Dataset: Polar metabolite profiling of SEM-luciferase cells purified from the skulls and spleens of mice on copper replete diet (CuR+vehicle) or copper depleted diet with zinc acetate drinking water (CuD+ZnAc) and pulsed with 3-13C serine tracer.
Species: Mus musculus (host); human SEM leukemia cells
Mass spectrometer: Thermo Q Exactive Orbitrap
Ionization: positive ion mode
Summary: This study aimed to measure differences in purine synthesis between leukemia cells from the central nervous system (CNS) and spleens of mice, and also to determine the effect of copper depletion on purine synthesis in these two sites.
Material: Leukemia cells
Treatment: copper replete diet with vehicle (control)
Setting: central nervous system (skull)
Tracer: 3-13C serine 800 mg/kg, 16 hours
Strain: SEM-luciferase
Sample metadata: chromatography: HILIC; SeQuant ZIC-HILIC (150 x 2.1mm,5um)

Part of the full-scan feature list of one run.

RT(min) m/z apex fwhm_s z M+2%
13.25 234.978 1.2e5 16 - -
13.34 128.953 2.2e5 39 - -
13.34 164.929 1.1e5 30 - -
13.36 179.034 1.1e5 25 - -
13.36 118.090 1.0e5 42 - -
13.38 164.920 2.0e5 35 - -
13.40 142.947 1.5e5 42 - -
13.50 463.977 1.9e5 19 - -
13.56 785.046 1.0e5 8 - -
13.56 432.255 9.9e4 111 - -
13.56 210.111 9.3e4 112 - -
13.56 299.076 9.2e4 8 - -
13.58 366.022 9.3e5 19 - -
13.58 258.102 2.5e5 22 - -
13.58 660.138 2.4e5 9 - -
13.58 322.079 2.2e5 13 - -
13.58 339.087 1.7e5 12 - -
13.58 463.069 1.5e5 12 - -
13.60 212.053 1.0e6 12 1 -
13.60 380.111 9.9e5 10 1 -
13.60 687.077 3.7e5 10 1 -
13.60 681.069 2.4e5 9 - -
13.60 388.003 2.2e5 21 - -
13.60 73.902 1.9e5 7 - -
13.60 779.213 1.5e5 12 - -
13.60 73.901 1.5e5 8 - -
13.62 286.046 1.2e6 12 1 -
13.62 258.053 9.2e5 10 1 -
13.62 240.046 2.9e5 13 - -
13.62 325.146 2.3e5 26 - -
13.62 176.033 1.9e5 13 - -
13.62 555.113 1.7e5 10 - -
13.62 381.995 1.6e5 16 - -
13.62 156.028 1.6e5 9 - -
13.62 425.117 1.5e5 8 - -
13.62 222.036 1.5e5 9 - -
13.62 621.660 1.4e5 7 - -
13.62 268.037 1.1e5 9 - -
13.62 150.054 9.8e4 13 - -
13.62 289.239 9.6e4 55 - -
13.62 312.264 9.3e4 167 - -
13.64 166.049 1.7e5 15 - -
13.64 457.294 1.5e5 121 - -
13.64 152.033 1.3e5 19 - -
13.66 779.487 5.2e5 21 - -
13.66 618.165 1.6e5 12 - -
13.66 708.453 1.5e5 44 - -
13.66 397.376 9.6e4 20 - -
13.67 118.090 1.2e5 22 - -
13.69 714.526 6.8e5 30 - -
13.69 715.027 2.6e5 8 - -
13.69 419.059 1.7e5 72 - -
13.69 147.105 1.6e5 20 - -
13.69 476.167 1.2e5 10 - -
13.69 367.025 1.0e5 19 - -
13.69 659.944 9.4e4 13 - -
13.71 857.743 2.1e5 19 - -
13.71 160.075 1.0e5 67 - -
13.73 129.102 6.4e5 22 - -
13.73 149.116 2.2e5 21 - -
13.73 106.086 1.0e5 30 - -
13.73 172.188 9.8e4 103 - -
13.75 659.714 1.7e5 14 - -
13.75 112.075 1.5e5 36 - -
13.75 857.842 1.4e5 8 - -
13.77 779.852 2.5e5 19 - -
13.77 191.102 2.5e5 21 - -
13.79 714.861 6.7e5 35 - -
13.79 779.396 6.2e5 18 - -
13.79 714.443 5.4e5 14 3 -
13.79 857.341 3.2e5 22 - -
13.79 257.227 3.1e5 79 - -
13.79 857.441 2.8e5 28 - -
13.79 154.123 2.5e5 21 - -
13.79 358.184 2.5e5 14 - -
13.79 147.118 2.3e5 13 - -
13.79 119.085 2.1e5 13 - -
13.79 101.107 1.0e5 21 - -
13.79 147.160 9.7e4 10 - -
13.81 714.693 1.1e6 29 - -
13.81 714.609 9.6e5 22 - -
13.81 191.076 5.8e5 22 - -
13.81 779.670 5.1e5 21 - -
13.81 779.760 3.4e5 28 - -
13.81 857.541 2.7e5 10 - -
13.81 857.241 2.4e5 30 - -
13.81 289.034 1.4e5 16 - -
13.83 169.094 5.7e5 20 - -
13.85 714.944 4.4e5 24 - -
13.85 245.228 3.3e5 25 - -
13.85 399.122 2.2e5 26 - -
13.85 952.496 1.9e5 14 - -
13.87 359.147 9.9e4 15 - -
13.87 254.102 9.1e4 202 - -
13.89 779.579 6.9e5 23 - -
13.89 715.111 2.5e5 12 - -
13.91 231.065 1.1e5 26 - -
13.93 157.169 3.0e5 158 - -
13.93 714.360 2.7e5 9 - -
13.93 659.638 2.4e5 7 - -
13.93 779.214 1.9e5 14 - -
13.93 147.119 1.5e5 21 - -
13.93 96.044 9.4e4 82 - -
13.95 779.305 2.8e5 37 - -
13.95 659.791 1.6e5 21 - -
13.95 712.186 1.5e5 11 - -
13.95 179.034 1.1e5 77 - -
13.99 779.942 2.0e5 9 - -
14.01 118.090 1.0e5 57 - -
14.01 617.789 9.5e4 18 - -
14.03 857.642 1.8e5 26 - -
14.03 371.003 1.2e5 19 - -
14.04 366.048 3.5e5 22 - -
14.08 128.070 4.8e5 82 - -
14.08 659.714 2.0e5 8 - -
14.08 621.661 1.4e5 27 - -
14.10 250.172 9.4e4 23 - -
14.12 175.108 2.5e5 23 - -
14.12 952.608 1.7e5 6 - -
14.12 681.450 1.1e5 50 - -
14.16 120.101 4.2e5 254 - -
14.16 857.141 1.4e5 16 - -
14.16 712.186 1.3e5 27 - -
14.20 659.636 2.0e5 7 - -
14.20 175.106 1.3e5 20 - -
14.22 161.164 9.2e4 175 - -
14.22 506.224 9.2e4 13 - -
14.24 175.126 4.4e5 13 - -
14.26 709.615 1.4e5 19 - -
14.26 117.073 1.1e5 18 - -
14.28 197.100 7.5e5 22 - -
14.28 70.065 2.9e5 13 - -
14.28 621.408 2.7e5 29 - -
14.28 118.081 1.1e5 69 - -
14.30 158.092 7.8e5 27 1 -
14.30 130.097 4.3e5 26 - -
14.30 185.118 1.5e5 23 - -
14.30 185.134 1.0e5 14 - -
14.30 120.090 9.3e4 97 - -
14.30 614.450 9.1e4 70 - -
14.32 122.084 9.9e4 37 - -
14.34 184.123 7.6e5 25 - -
14.34 428.011 5.5e5 15 1 -
14.34 617.914 1.2e5 35 - -
14.34 752.483 1.1e5 102 - -
14.34 187.131 1.1e5 23 - -
14.36 175.126 5.1e5 20 - -
14.36 175.112 5.1e5 22 - -
14.36 207.107 2.3e5 15 - -
14.36 119.085 2.3e5 26 - -
14.36 138.105 1.8e5 27 - -
14.36 167.103 1.5e5 27 - -
14.38 219.079 2.8e5 22 - -
14.38 175.180 1.9e5 21 - -
14.39 184.129 2.8e5 25 - -
14.39 175.129 2.3e5 25 - -
14.39 127.097 9.7e4 27 - -
14.41 157.108 1.6e5 18 - -
14.41 432.255 9.5e4 108 - -
14.43 219.105 1.7e5 22 - -
14.43 230.134 9.1e4 5 - -
14.45 828.560 1.1e5 18 - -
14.51 712.043 1.1e5 22 - -
14.57 521.031 1.9e5 16 - -
14.57 779.395 1.7e5 8 - -
14.59 118.090 1.1e5 59 - -
14.61 117.113 1.3e5 111 - -
14.73 119.085 2.0e5 26 - -
14.73 779.579 1.4e5 11 - -
14.75 828.560 1.3e5 12 - -
14.75 710.475 1.0e5 19 - -
14.98 618.040 1.2e5 16 - -
15.06 252.157 9.5e4 31 - -
15.08 714.443 1.4e5 14 3 -
15.10 119.085 2.0e5 13 - -
15.10 714.694 1.6e5 39 - -
15.10 118.082 1.1e5 16 - -
15.29 714.610 1.2e5 7 - -
15.31 119.085 2.3e5 11 - -
15.31 118.081 9.8e4 137 - -
15.33 434.931 2.0e5 18 - -
15.33 617.915 1.4e5 7 - -
15.33 472.883 9.7e4 13 - -
15.35 456.912 4.1e5 21 1 -
15.35 429.976 3.6e5 16 1 -
15.35 554.871 1.1e5 16 - -
15.37 617.789 9.7e4 11 - -
15.39 827.891 1.5e5 79 - -
15.53 710.188 3.2e5 38 - -
15.53 618.165 1.2e5 29 - -
15.57 828.393 1.6e5 64 - -
15.57 712.187 1.3e5 106 - -
15.57 712.329 1.1e5 9 - -
15.57 617.789 1.0e5 32 - -
15.57 238.085 9.1e4 109 - -
15.59 621.536 2.3e5 8 - -
15.59 828.059 2.2e5 16 - -
15.59 714.526 1.6e5 22 - -
15.63 119.085 2.1e5 13 - -
15.63 618.040 1.2e5 19 - -
15.65 621.661 1.5e5 29 - -
15.69 708.482 1.2e5 55 - -
15.69 399.372 1.1e5 96 - -
15.71 461.181 9.3e4 78 - -
15.71 714.778 9.3e4 8 - -
15.73 118.090 9.8e4 25 - -
15.76 714.610 1.7e5 12 - -
15.76 242.207 1.1e5 126 - -
15.88 714.776 1.7e5 13 - -
15.88 621.034 1.0e5 8 - -
15.90 256.221 1.2e5 111 - -
15.90 294.106 1.1e5 102 - -
15.92 339.329 4.7e5 105 - -
15.92 431.359 4.5e5 91 - -
15.92 310.099 1.1e5 106 - -
15.92 116.045 1.0e5 56 - -
15.92 316.271 9.9e4 100 - -
15.94 119.085 2.3e5 21 - -
15.94 798.967 1.2e5 25 - -
15.96 709.902 4.0e5 96 - -
15.96 709.615 1.9e5 40 - -
15.96 714.694 1.1e5 16 - -
15.96 370.313 1.0e5 114 - -
15.96 393.271 9.4e4 18 - -
15.98 432.362 1.3e5 85 - -
15.98 415.367 1.1e5 83 - -
15.98 274.249 9.2e4 74 - -
16.00 245.188 1.5e5 115 - -
16.00 617.915 1.3e5 22 - -
16.00 714.442 9.9e4 13 - -
16.02 828.560 9.9e4 9 - -
16.04 618.039 1.8e5 13 - -
16.08 119.085 2.6e5 13 - -
16.08 289.239 2.6e5 82 - -
16.10 714.610 1.2e5 6 - -
16.12 340.196 1.0e5 95 - -
16.14 712.330 1.4e5 9 - -
16.16 383.380 2.3e5 67 - -
16.16 190.107 1.8e5 96 - -
16.16 284.187 1.3e5 81 - -
16.16 210.183 1.2e5 104 - -
16.16 217.188 1.1e5 75 - -
16.16 710.475 1.0e5 42 - -
16.16 353.308 9.6e4 92 - -
16.18 621.160 1.7e5 48 - -
16.22 339.248 1.9e5 87 - -
16.22 368.297 1.1e5 121 - -
16.22 618.165 1.1e5 26 - -
16.22 828.560 1.0e5 9 - -
16.22 285.197 9.3e4 128 - -
16.23 324.203 3.7e5 91 - -
16.23 194.084 1.5e5 80 - -
16.23 330.250 1.3e5 87 - -
16.25 273.246 4.9e5 85 - -
16.25 712.473 1.1e5 7 - -
16.25 243.201 9.2e4 61 - -
16.25 146.092 9.2e4 78 - -
16.27 119.085 2.1e5 5 - -
16.29 712.044 1.2e5 45 - -
16.33 296.034 3.3e5 80 - -
16.35 714.611 1.4e5 13 - -
16.35 712.330 1.0e5 19 - -
16.37 436.317 1.9e5 91 - -
16.37 828.226 1.9e5 18 - -
16.39 119.085 2.3e5 11 - -
16.43 621.536 1.3e5 15 - -
16.45 176.102 1.2e5 39 - -
16.45 618.040 9.9e4 5 - -
16.47 399.123 9.6e4 141 - -
16.49 621.661 1.0e5 29 - -
16.49 710.618 9.4e4 16 - -
16.63 258.102 4.6e5 6 - -
16.88 618.165 9.3e4 11 - -
17.06 179.034 1.9e5 32 - -
17.22 621.160 9.1e4 5 2 -
